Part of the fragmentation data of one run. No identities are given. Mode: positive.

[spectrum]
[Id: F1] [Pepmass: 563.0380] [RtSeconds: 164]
                  m/e    Relative intensity
===========================================
             293.0136                   100
             294.0118                    12
             295.0051                     8
             481.2641                    12

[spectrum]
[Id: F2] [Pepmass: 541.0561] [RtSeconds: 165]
                  m/e    Relative intensity
===========================================
             156.0119                    45
             271.0322                   100
             272.0345                    15
             273.0291                     8

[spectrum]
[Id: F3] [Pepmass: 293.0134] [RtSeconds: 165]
                  m/e    Relative intensity
===========================================
              81.0316                     7
             106.0479                     5
             110.0625                     7
             116.0266                     6
             120.0834                     6
             129.0538                     7
             139.0029                     6
             139.1121                     6
             144.0676                     5
             144.0860                     6
             151.0724                     5
             171.9885                     6
             198.1423                     5
             218.0803                     6
             221.1545                     9
             240.0585                     5
             257.0976                     5
             263.0595                     6
             263.1441                     6
             275.0973                     7
             284.0496                     6
             293.0150                   100

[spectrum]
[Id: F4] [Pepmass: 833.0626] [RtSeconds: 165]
                  m/e    Relative intensity
===========================================
             293.0132                   100
             294.0167                    15
             295.0108                     8
             311.0228                     4
             563.0380                    18
             564.0427                     5
             565.0355                     5

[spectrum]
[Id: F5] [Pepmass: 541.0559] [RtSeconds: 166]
                  m/e    Relative intensity
===========================================
             156.0115                    47
             271.0318                   100
             272.0354                    12
             273.0275                     5

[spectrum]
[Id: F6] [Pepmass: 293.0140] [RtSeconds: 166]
                  m/e    Relative intensity
===========================================
              82.0400                     8
              95.0488                     7
             120.0791                    13
             162.0238                    13
             166.0194                     6
             177.0517                     8
             186.0229                     9
             192.0716                     9
             193.1393                    10
             195.0080                     6
             195.1313                    13
             201.1315                     7
             204.0346                     8
             205.1057                     8
             212.1240                     8
             214.1461                     6
             232.1934                     8
             240.0557                    18
             241.0552                     9
             273.0335                     8
             284.0396                    24
             293.0131                   100

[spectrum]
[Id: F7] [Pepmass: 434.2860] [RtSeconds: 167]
                  m/e    Relative intensity
===========================================
              89.0600                    38
             133.0858                    40
             177.1118                    21
             221.1377                     7
             415.2539                   100
             416.2572                    22
             417.2590                     4
             432.2812                    31

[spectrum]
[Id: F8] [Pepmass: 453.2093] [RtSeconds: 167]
                  m/e    Relative intensity
===========================================
             451.2147                    33
             453.2097                   100

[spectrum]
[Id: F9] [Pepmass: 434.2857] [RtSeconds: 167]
                  m/e    Relative intensity
===========================================
              89.0597                    36
             133.0858                    38
             177.1121                    19
             221.1380                     7
             227.1046                     6
             415.2534                   100
             416.2579                    22
             417.2603                     5
             432.2796                    29

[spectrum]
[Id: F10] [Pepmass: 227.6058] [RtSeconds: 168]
                  m/e    Relative intensity
===========================================
              89.0614                     4
             126.0435                     7
             139.0504                    12
             145.0165                    24
             148.0556                     4
             161.0654                    57
             163.0266                    21
             174.0754                     5
             181.0373                     7
             183.0774                    52
             184.0804                     4
             189.0433                    23
             205.0363                     4
             205.0908                   100
             206.0915                     4
             207.0515                    38

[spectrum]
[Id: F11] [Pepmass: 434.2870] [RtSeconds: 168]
                  m/e    Relative intensity
===========================================
              89.0600                    34
             133.0858                    37
             177.1121                    21
             221.1378                     6
             415.2540                   100
             416.2583                    20
             417.2600                     5
             432.2802                    31

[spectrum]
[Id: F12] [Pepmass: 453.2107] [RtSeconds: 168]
                  m/e    Relative intensity
===========================================
             393.2102                    11
             451.2148                   100
             453.2137                    14

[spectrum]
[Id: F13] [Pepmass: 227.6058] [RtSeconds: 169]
                  m/e    Relative intensity
===========================================
             109.0521                     5
             122.0416                     6
             124.9888                     5
             126.0470                    11
             131.0645                     5
             139.0537                    32
             145.0158                    12
             146.0156                     6
             148.0561                    12
             152.0591                     5
             159.9725                     5
             161.0646                    46
             163.0316                    22
             174.0722                    15
             181.0392                    10
             183.0784                    35
             184.0787                    10
             189.0442                    29
             201.0473                     7
             205.0908                   100
             207.0539                    66
             226.0805                     7

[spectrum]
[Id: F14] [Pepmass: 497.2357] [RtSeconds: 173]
                  m/e    Relative intensity
===========================================
             159.0833                     1
             495.2404                    23
             497.2354                   100

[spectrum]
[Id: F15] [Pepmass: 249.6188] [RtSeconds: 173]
                  m/e    Relative intensity
===========================================
              89.0603                     6
             139.0521                    12
             145.0178                    25
             152.0600                     9
             161.0656                    40
             163.0245                    12
             174.0736                     9
             183.0781                    30
             189.0425                    57
             205.0920                    41
             207.0548                    36
             218.0977                     8
             227.1047                   100
             228.1082                     6
             233.0715                    26
             244.7200                     5

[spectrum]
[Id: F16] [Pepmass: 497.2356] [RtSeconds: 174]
                  m/e    Relative intensity
===========================================
             437.2372                    12
             495.2415                   100
             497.2368                    29

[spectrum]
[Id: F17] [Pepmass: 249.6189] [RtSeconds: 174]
                  m/e    Relative intensity
===========================================
              89.0606                     7
             126.0447                     5
             139.0522                    12
             145.0181                    35
             148.0570                     7
             152.0592                     9
             161.0651                    38
             163.0291                    16
             174.0723                    13
             183.0786                    19
             187.0303                     8
             189.0426                    23
             196.0909                     6
             205.0903                    33
             207.0510                    23
             207.1238                     6
             218.0959                    12
             227.1038                   100
             233.0682                    41
             234.0705                     8

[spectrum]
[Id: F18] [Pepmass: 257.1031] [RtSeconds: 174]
                  m/e    Relative intensity
===========================================
              89.0597                    28
             147.0377                    31
             159.0319                    14
             159.0450                    20
             160.0468                    25
             160.9860                    17
             161.0636                    33
             168.0556                    29
             181.0608                    24
             182.0631                    57
             183.0779                    43
             190.0620                    18
             196.0891                    13
             204.0743                    19
             205.0177                    34
             205.0950                    13
             206.0168                    16
             225.0889                    20
             227.0994                    13
             239.1554                    15
             249.0406                    24
             257.1055                   100

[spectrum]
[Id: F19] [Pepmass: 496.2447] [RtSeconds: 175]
                  m/e    Relative intensity
===========================================
             437.2347                    46
             438.2397                     9
             496.2443                   100

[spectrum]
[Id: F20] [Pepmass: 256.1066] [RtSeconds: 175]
                  m/e    Relative intensity
===========================================
             116.0217                     7
             137.0375                     7
             139.0447                     6
             146.0397                    17
             160.0458                    10
             161.0667                    15
             168.0525                    11
             174.0703                    22
             182.0552                     7
             183.0763                    26
             196.0849                     7
             204.0758                    12
             205.0142                    15
             205.0877                    30
             212.0831                     7
             218.0911                     7
             227.0938                    14
             228.1044                     7
             234.0879                     8
             247.0857                     8
             252.0867                     8
             256.1072                   100

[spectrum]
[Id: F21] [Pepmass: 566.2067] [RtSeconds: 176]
                  m/e    Relative intensity
===========================================
             207.0536                     5
             235.0510                     9
             263.0465                    22
             264.0500                     5
             265.0538                     5
             291.0401                    25
             292.0417                     6
             309.0503                   100
             310.0547                    17
             327.0644                     8
             566.2109                    19

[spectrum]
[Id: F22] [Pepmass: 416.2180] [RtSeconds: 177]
                  m/e    Relative intensity
===========================================
              89.0597                     7
             133.0841                     5
             138.0888                     9
             214.1096                     5
             227.1221                    17
             228.1185                     6
             255.1147                    25
             256.1112                     7
             260.0896                     7
             273.1230                   100
             274.1250                    26
             277.1113                     4
             414.2043                    20
             416.2197                    63

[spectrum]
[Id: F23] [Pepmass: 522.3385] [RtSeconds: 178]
                  m/e    Relative intensity
===========================================
              89.0600                    32
             133.0857                    36
             177.1121                    21
             221.1379                     7
             265.1635                     4
             271.1312                     5
             503.3065                   100
             504.3102                    23
             505.3116                     5
             520.3329                    91
             522.3382                     5

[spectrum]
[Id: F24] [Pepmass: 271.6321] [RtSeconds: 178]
                  m/e    Relative intensity
===========================================
              89.0590                     9
             139.0509                     7
             145.0184                    21
             161.0667                    52
             163.0281                    34
             174.0705                    21
             183.0783                    26
             189.0439                    29
             196.0887                     8
             205.0914                    30
             207.0533                    39
             218.1008                    18
             227.1044                    42
             229.0964                    11
             233.0692                    48
             234.0739                     6
             240.1098                    15
             249.1159                   100
             250.1192                    11
             251.0808                    43
             251.1124                     8
             259.0870                     8

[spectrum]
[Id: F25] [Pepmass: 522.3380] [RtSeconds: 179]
                  m/e    Relative intensity
===========================================
              89.0598                    34
             133.0857                    38
             177.1121                    20
             221.1382                     9
             265.1648                     5
             503.3066                   100
             504.3100                    24
             505.3125                     6
             520.3333                    94
             522.3394                     5

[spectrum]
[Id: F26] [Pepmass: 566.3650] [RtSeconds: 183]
                  m/e    Relative intensity
===========================================
              89.0598                    26
             133.0856                    29
             177.1118                    15
             221.1383                     5
             547.3325                    68
             548.3361                    17
             549.3372                     4
             564.3595                   100
             566.3655                     6

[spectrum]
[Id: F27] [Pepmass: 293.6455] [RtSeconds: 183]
                  m/e    Relative intensity
===========================================
              89.0580                     5
             126.0433                     5
             133.0878                     9
             139.0524                     6
             145.0181                    26
             161.0658                    20
             163.0270                    18
             174.0751                    17
             183.0796                    18
             189.0431                    35
             196.0862                     9
             207.0549                    40
             218.0983                    12
             227.1024                    13
             233.0702                    47
             234.0755                     9
             240.1160                     9
             249.1181                    29
             251.0794                    26
             271.1306                   100
             277.0960                    36
             278.1001                     6

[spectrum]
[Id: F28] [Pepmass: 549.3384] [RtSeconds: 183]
                  m/e    Relative intensity
===========================================
              87.0445                     5
              89.0600                    59
             131.0702                     5
             133.0858                    80
             134.0898                     5
             175.0970                     5
             177.1119                    54
             178.1147                     5
             221.1381                    19
             265.1646                    10
             309.1902                     8
             353.2169                     5
             459.2808                     4
             503.3077                     5
             547.3329                   100
             549.3380                     6

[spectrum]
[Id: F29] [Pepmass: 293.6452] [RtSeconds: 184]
                  m/e    Relative intensity
===========================================
              89.0626                    10
             139.0484                     6
             145.0163                    15
             161.0656                    22
             163.0268                    21
             174.0721                    13
             177.0439                     6
             183.0773                    14
             189.0440                    30
             196.0833                     9
             205.0937                    18
             207.0558                    26
             209.0969                     6
             218.0989                    34
             227.1075                    14
             233.0707                    60
             234.0753                     9
             249.1181                    33
             251.0829                    33
             259.0852                     7
             271.1316                   100
             277.0977                    51

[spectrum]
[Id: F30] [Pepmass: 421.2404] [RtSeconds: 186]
                  m/e    Relative intensity
===========================================
             133.0846                     5
             167.0017                     6
             167.0860                     4
             185.0691                     5
             192.0726                     5
             195.0308                     4
             198.0919                     5
             208.1117                     4
             219.1276                     5
             232.1306                     5
             242.1696                     4
             258.1170                     4
             261.1173                     5
             286.1897                     5
             291.1382                     5
             306.1087                     4
             377.1025                     4
             413.1080                     5
             419.1558                     6
             419.2227                    40
             419.3034                     4
             421.2376                   100

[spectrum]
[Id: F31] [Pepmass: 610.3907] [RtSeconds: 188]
                  m/e    Relative intensity
===========================================
              89.0600                    21
             133.0858                    21
             177.1118                    10
             591.3588                    46
             592.3620                    13
             608.3855                   100
             610.3909                     7

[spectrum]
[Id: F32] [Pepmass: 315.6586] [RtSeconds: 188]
                  m/e    Relative intensity
===========================================
              89.0618                    12
             145.0191                     9
             161.0662                    11
             163.0260                     7
             166.0909                    12
             189.0423                     9
             196.0844                    10
             199.0871                     5
             207.0536                    14
             211.0849                     6
             218.0981                     7
             227.0829                     5
             227.1037                     5
             233.0693                    11
             249.1180                    14
             251.0795                    16
             255.0734                     7
             271.1312                    14
             277.0952                     8
             283.0682                     7
             293.1435                    33
             315.6590                   100

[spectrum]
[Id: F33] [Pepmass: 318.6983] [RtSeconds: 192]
                  m/e    Relative intensity
===========================================
              80.0550                    15
              87.0442                     5
              89.0598                    99
              90.0629                     5
             102.0674                    22
             111.0725                     5
             124.0801                    22
             133.0856                   100
             134.0893                     4
             146.0940                    10
             155.0993                    29
             168.1087                     5
             177.1123                    47
             199.1262                     8
             221.1389                     8
             227.0801                     5
             255.0764                    10
             283.0709                     9
             301.0824                    19

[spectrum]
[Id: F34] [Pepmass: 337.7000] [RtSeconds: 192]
                  m/e    Relative intensity
===========================================
              89.0600                   100
             133.0858                    46
             144.0775                    71
             163.0305                    23
             166.0893                    67
             174.0708                    14
             177.1120                    26
             188.1033                    44
             189.0443                    24
             196.0869                    22
             207.0535                    32
             210.1187                    24
             218.1015                    30
             221.1395                    16
             233.0714                    27
             240.1101                    33
             251.0803                    39
             277.0961                    34
             315.1563                    69
             315.6559                    13
             321.1194                    23
             329.1865                    21

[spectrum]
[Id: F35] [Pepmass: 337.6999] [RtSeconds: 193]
                  m/e    Relative intensity
===========================================
              89.0595                   100
             133.0847                    54
             139.0524                    10
             144.0772                    62
             145.0166                    11
             166.0892                    64
             177.1147                    23
             182.0804                    16
             188.1016                    42
             189.0421                    22
             207.0574                    10
             210.1174                    39
             221.1385                    14
             232.1325                    14
             233.0680                    20
             251.0804                    12
             277.0968                    30
             293.1429                    14
             315.1530                    27
             315.6570                    26
             321.1222                    17
             329.1851                    15

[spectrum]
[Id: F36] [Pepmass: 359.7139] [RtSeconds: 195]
                  m/e    Relative intensity
===========================================
              89.0601                   100
             122.0652                     8
             133.0858                    83
             144.0768                    54
             166.0904                    65
             174.0730                     8
             177.1127                    25
             188.1034                    61
             189.0434                     7
             207.0527                    11
             210.1173                    30
             221.1345                     7
             232.1296                    19
             233.0697                    20
             251.0800                    17
             254.1443                    11
             276.1571                     7
             277.0959                    15
             337.1696                    14
             337.6713                     8
             351.2004                    47
             351.7037                    20

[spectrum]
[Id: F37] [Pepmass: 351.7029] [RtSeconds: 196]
                  m/e    Relative intensity
===========================================
              89.0597                   100
              90.0620                     6
             122.0605                     5
             133.0855                    44
             144.0773                    58
             166.0893                    43
             167.0912                     6
             175.0928                     5
             177.1121                    31
             188.1048                    33
             210.1163                    25
             221.1400                    10
             232.1253                     5

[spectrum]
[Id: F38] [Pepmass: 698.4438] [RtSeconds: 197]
                  m/e    Relative intensity
===========================================
              89.0599                    22
             133.0855                    22
             177.1131                     6
             679.4126                    28
             680.4156                     8
             696.4377                   100
             698.4427                     8

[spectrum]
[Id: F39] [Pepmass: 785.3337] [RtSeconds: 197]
                  m/e    Relative intensity
===========================================
             235.0535                     5
             263.0440                    18
             291.0400                    36
             292.0431                     5
             293.0529                     4
             309.0502                   100
             310.0526                    21
             311.0603                     7
             327.0574                     7
             767.3211                    10
             785.3337                    58

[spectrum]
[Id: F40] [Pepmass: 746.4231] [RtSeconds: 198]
                  m/e    Relative intensity
===========================================
             745.4194                   100
             746.4227                    35

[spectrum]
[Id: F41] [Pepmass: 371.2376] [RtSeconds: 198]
                  m/e    Relative intensity
===========================================
              80.0550                    11
              87.0423                     7
              89.0599                   100
             102.0677                    11
             124.0811                    12
             133.0858                    85
             134.0879                     6
             144.0754                    11
             146.0937                     5
             155.0992                    23
             166.0902                    20
             177.1115                    53
             188.1026                    10
             199.1254                    15
             210.1152                     6
             221.1377                    21
             232.1294                     5
             243.1522                     6
             265.1650                     6
             362.2236                    14
             362.7262                     5
             369.1808                     7

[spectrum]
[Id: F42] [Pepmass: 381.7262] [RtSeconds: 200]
                  m/e    Relative intensity
===========================================
              89.0604                   100
             103.0369                     8
             133.0867                    66
             144.0778                    17
             166.0912                    39
             173.0797                     7
             177.1109                    28
             188.1034                    31
             195.0910                     6
             207.0580                     8
             210.1164                    18
             221.1369                    21
             232.1285                    25
             233.0687                     6
             254.1424                     9
             276.1540                     7
             359.1758                     7
             359.6850                     7
             362.2179                     7
             362.7225                    12
             373.2169                    44
             373.7152                    12

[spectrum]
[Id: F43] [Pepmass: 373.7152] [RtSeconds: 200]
                  m/e    Relative intensity
===========================================
              89.0602                   100
              90.0632                    13
             102.0679                     5
             131.0701                     4
             133.0855                    58
             144.0769                    48
             147.0931                     5
             155.0974                     6
             166.0903                    69
             177.1127                    31
             178.1162                     9
             188.1045                    25
             199.1261                     4
             210.1159                    19
             221.1362                    16
             232.1261                    12
             254.1438                     4
             373.7134                     9

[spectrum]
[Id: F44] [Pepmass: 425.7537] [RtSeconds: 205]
                  m/e    Relative intensity
===========================================
              89.0598                   100
             133.0857                    76
             134.0892                     9
             144.0784                    28
             155.0973                     8
             166.0903                    42
             175.0967                     6
             177.1125                    41
             188.1043                    36
             199.1245                     7
             210.1168                    35
             221.1391                    20
             232.1289                    32
             254.1421                    23
             276.1556                     7
             298.1686                     6
             406.2497                    24
             406.7509                     8
             414.7589                    10
             417.2416                    82
             417.7436                    22
             418.2431                    11

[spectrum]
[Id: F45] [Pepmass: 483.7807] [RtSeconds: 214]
                  m/e    Relative intensity
===========================================
              80.0543                     9
              89.0598                    93
              90.0622                    16
             102.0674                    15
             103.0401                    11
             124.0809                    14
             133.0849                   100
             134.0870                    17
             144.0785                    28
             147.0636                     8
             155.1035                    13
             166.0897                    36
             177.1128                    71
             188.1028                    28
             195.1279                     8
             199.1248                    29
             210.1165                    20
             221.1385                    16
             232.1276                    15
             243.1501                    11
             347.1562                     8
             481.3225                     8

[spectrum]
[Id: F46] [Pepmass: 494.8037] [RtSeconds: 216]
                  m/e    Relative intensity
===========================================
              80.0547                    10
              87.0453                     7
              89.0598                    77
              90.0635                     6
             102.0668                    16
             124.0809                    19
             133.0867                   100
             134.0889                    10
             146.0942                    13
             155.0984                    23
             175.0994                     5
             177.1109                    70
             178.1144                     8
             199.1255                    24
             221.1399                    32
             222.1381                     5
             243.1497                     5
             265.1710                     6
             357.1159                     6

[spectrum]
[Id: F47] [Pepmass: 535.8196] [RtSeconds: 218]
                  m/e    Relative intensity
===========================================
              89.0600                    81
             133.0857                   100
             134.0883                    13
             144.0766                    24
             166.0909                    36
             177.1106                    53
             188.1019                    28
             199.1242                    10
             210.1180                    30
             221.1376                    23
             232.1298                    22
             254.1443                    18
             265.1637                    10
             276.1600                    13
             516.3218                    11
             516.8210                    14
             524.8283                    25
             525.3345                    12
             527.3055                    70
             527.8068                    44
             528.3104                    21
             535.8132                    50

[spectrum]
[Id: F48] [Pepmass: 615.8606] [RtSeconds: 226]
                  m/e    Relative intensity
===========================================
              89.0597                    98
             133.0857                   100
             134.0884                     7
             144.0773                    15
             155.0999                     5
             166.0928                     8
             177.1106                    56
             188.1040                    15
             199.1260                    14
             210.1172                     9
             221.1398                    29
             232.1307                    10
             243.1512                    10
             254.1439                    14
             265.1638                    18
             276.1596                     6
             283.1733                     6
             604.3641                    10
             612.8738                    15
             613.3307                     6
             613.3815                    10
             613.8862                     6

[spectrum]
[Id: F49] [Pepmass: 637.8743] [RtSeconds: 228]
                  m/e    Relative intensity
===========================================
              89.0596                    68
             102.0668                     8
             117.0936                     8
             124.0789                     5
             131.0676                     5
             133.0858                   100
             134.0849                     5
             144.0774                    11
             155.0979                     9
             166.0912                     9
             177.1120                    50
             188.1032                    10
             210.1128                    10
             221.1367                    17
             232.1302                    14
             243.1508                    12
             254.1396                     9
             265.1687                     5
             276.1561                    10
             626.8782                     5
             634.8971                    22
             637.8732                     8

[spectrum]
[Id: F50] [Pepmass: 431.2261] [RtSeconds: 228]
                  m/e    Relative intensity
===========================================
              80.0553                     7
              89.0584                    17
              91.0650                     2
             102.0687                     5
             111.0764                     1
             124.0809                     3
             133.0194                     1
             133.0855                    22
             134.0909                     1
             144.0718                     1
             146.0943                     4
             155.0979                     6
             161.0706                     1
             166.0872                     2
             175.0937                     1
             177.1126                     8
             188.0858                     1
             199.1227                     2
             221.1439                     3
             227.0803                     2
             414.1431                     2
             431.2257                   100

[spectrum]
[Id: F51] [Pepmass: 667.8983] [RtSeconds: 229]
                  m/e    Relative intensity
===========================================
              89.0594                    44
             131.0729                     8
             133.0851                    71
             134.0875                    15
             144.0785                    18
             166.0912                    14
             177.1101                    36
             188.1025                    12
             221.1396                    12
             254.1427                    10
             295.6956                     8
             481.2856                    11
             656.8993                    12
             657.4057                    19
             657.9123                    12
             659.3811                    32
             659.8895                    26
             660.4006                    11
             665.4247                    45
             665.9203                    33
             666.3023                     9
             667.8977                   100

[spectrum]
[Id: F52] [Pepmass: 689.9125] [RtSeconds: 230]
                  m/e    Relative intensity
===========================================
              87.0422                    10
              89.0603                    29
             133.0875                    21
             166.0901                     6
             177.1128                    25
             178.1218                     6
             188.1022                     5
             210.1170                     8
             221.1403                     6
             254.1429                     7
             265.1651                     8
             276.1559                     5
             309.0459                     7
             657.3627                     5
             678.9213                    22
             679.4218                    20
             681.4005                    14
             681.9014                    15
             682.4023                     6
             687.4401                    46
             687.9344                    42
             689.9148                   100

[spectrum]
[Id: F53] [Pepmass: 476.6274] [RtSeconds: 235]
                  m/e    Relative intensity
===========================================
              80.0555                    46
              87.0490                    12
              89.0603                    83
             102.0664                    21
             124.0795                    41
             131.0716                    11
             133.0854                   100
             134.0885                    14
             144.0772                    16
             146.0937                    43
             155.0994                    43
             164.0901                     8
             166.0878                    17
             168.0618                     9
             175.0847                     9
             177.1131                    59
             178.1149                    11
             199.1238                    22
             221.1364                    12
             243.1458                     8
             245.1258                     9
             457.2206                     9

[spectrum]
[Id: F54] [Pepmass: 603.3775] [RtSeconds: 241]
                  m/e    Relative intensity
===========================================
              89.0588                     9
             133.0869                     7
             197.1199                     5
             215.1271                   100
             216.1304                    10
             259.1541                    11
             303.1796                    12
             347.2050                     4
             567.3393                    13
             568.3438                     5
             585.3501                    13
             586.3528                     5
             603.3758                    17

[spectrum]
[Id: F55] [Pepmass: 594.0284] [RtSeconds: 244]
                  m/e    Relative intensity
===========================================
              80.0540                    16
              89.0587                    59
             117.0935                    15
             124.0808                    12
             133.0847                   100
             144.0784                    12
             155.1021                    35
             168.1067                    11
             177.1120                    56
             188.1019                    15
             199.1254                    26
             219.1193                    12
             221.1385                    26
             266.0998                    48
             267.1028                     9
             292.1133                    20
             308.1455                    12
             396.1656                    10
             456.2182                    78
             457.2273                    28
             591.2538                    53
             592.2493                    26

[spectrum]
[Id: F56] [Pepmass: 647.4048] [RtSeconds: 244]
                  m/e    Relative intensity
===========================================
              89.0618                     6
             133.0860                    12
             215.1281                   100
             216.1335                    12
             259.1528                    13
             303.1858                    12
             304.1818                     6
             611.3647                     7
             612.3689                     5
             629.3683                     9
             647.4028                    31

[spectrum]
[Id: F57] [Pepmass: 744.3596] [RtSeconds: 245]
                  m/e    Relative intensity
===========================================
             150.0889                     8
             156.1008                     6
             267.0786                     6
             269.0911                     8
             273.1586                     7
             275.1777                    15
             285.0868                     6
             309.2563                     8
             311.1003                    16
             327.1006                    17
             328.0977                    12
             345.1468                     8
             423.1725                     6
             454.1999                    14
             494.1891                     8
             495.1866                    18
             501.2578                     6
             540.2209                     6
             547.2491                    11
             602.2735                     8
             742.3491                    27
             744.3596                   100

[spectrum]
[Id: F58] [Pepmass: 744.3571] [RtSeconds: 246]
                  m/e    Relative intensity
===========================================
             124.0759                    11
             148.0777                    13
             269.0919                    15
             275.1758                    11
             297.1137                    12
             309.0891                    13
             310.0923                    15
             327.1008                    18
             328.1073                    24
             362.1426                    13
             452.1793                    14
             454.1911                    14
             488.2400                    11
             494.1904                    16
             495.2027                    14
             529.2518                    13
             547.2530                    10
             619.2922                    10
             726.3621                    10
             741.3947                    10
             742.3468                    29
             744.3629                   100

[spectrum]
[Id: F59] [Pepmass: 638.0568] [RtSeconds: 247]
                  m/e    Relative intensity
===========================================
              89.0585                    71
             113.0614                    12
             117.0913                    11
             124.0809                    19
             133.0868                   100
             155.0966                    22
             175.0954                    17
             177.1112                    68
             188.1046                    14
             199.1295                    16
             213.1694                    14
             221.1388                    23
             232.1298                    11
             243.1508                    27
             263.1464                    13
             265.1641                    32
             349.2338                    14
             408.1719                    12
             507.9600                    15
             516.8879                    15
             529.3256                    14
             635.3173                    20

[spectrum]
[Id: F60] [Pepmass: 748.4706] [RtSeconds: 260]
                  m/e    Relative intensity
===========================================
              89.0628                    10
             121.0991                     9
             133.0870                    21
             171.1181                    10
             191.0805                     9
             229.1412                    58
             273.1764                    18
             287.1806                    13
             287.2062                     9
             317.1917                    24
             327.0638                     8
             341.0694                     9
             402.9167                     9
             427.2774                     9
             482.2811                    11
             591.3886                    10
             653.1384                     9
             664.3752                    10
             670.4102                    11
             728.7393                     9
             731.3841                     9
             748.4687                   100

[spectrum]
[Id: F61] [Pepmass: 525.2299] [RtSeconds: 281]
                  m/e    Relative intensity
===========================================
              80.0552                    50
              89.0601                    55
             133.0954                    36
             145.0992                   100
             151.0144                    36
             154.1324                    40
             171.1375                    47
             185.1351                    50
             238.0743                    35
             285.1422                    68
             287.1572                    84
             306.9302                    36
             345.1733                    39
             376.1572                    38
             379.1682                    43
             403.1797                    35
             435.1919                    49
             465.2078                    60
             466.2158                    43
             518.2015                    62
             523.2173                    64
             523.2679                    80

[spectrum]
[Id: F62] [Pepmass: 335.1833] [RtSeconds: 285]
                  m/e    Relative intensity
===========================================
              75.0204                     6
              79.0216                     6
              95.0856                     6
             113.0963                     7
             133.0861                     5
             145.0398                     8
             149.1349                     7
             150.9702                     9
             151.0968                     6
             153.1265                     9
             196.1335                     6
             204.0185                     7
             219.0780                     7
             272.0794                    13
             279.2258                     9
             280.2339                     5
             289.0853                     5
             333.2061                     9
             335.1831                   100

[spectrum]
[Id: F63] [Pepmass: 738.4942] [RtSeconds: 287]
                  m/e    Relative intensity
===========================================
             269.1918                     4
             297.2201                    18
             315.2330                    14
             316.2363                     5
             343.2284                    45
             344.2327                    20
             361.2371                   100
             362.2432                    18
             363.2552                     7
             378.2609                    18
             379.2638                     5
             383.2178                    38
             401.2305                     6

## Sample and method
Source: Homo sapiens
Mass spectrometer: maXis impact HD
Study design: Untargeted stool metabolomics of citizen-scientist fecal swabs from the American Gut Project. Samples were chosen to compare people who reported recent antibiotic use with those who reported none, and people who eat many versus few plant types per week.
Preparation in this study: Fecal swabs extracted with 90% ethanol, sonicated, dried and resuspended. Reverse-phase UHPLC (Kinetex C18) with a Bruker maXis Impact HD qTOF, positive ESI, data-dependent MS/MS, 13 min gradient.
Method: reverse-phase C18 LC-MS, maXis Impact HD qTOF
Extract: 90% ethanol-water
Material: stool (fecal swab)
Title: American Gut Phase 1 - Metabolomics
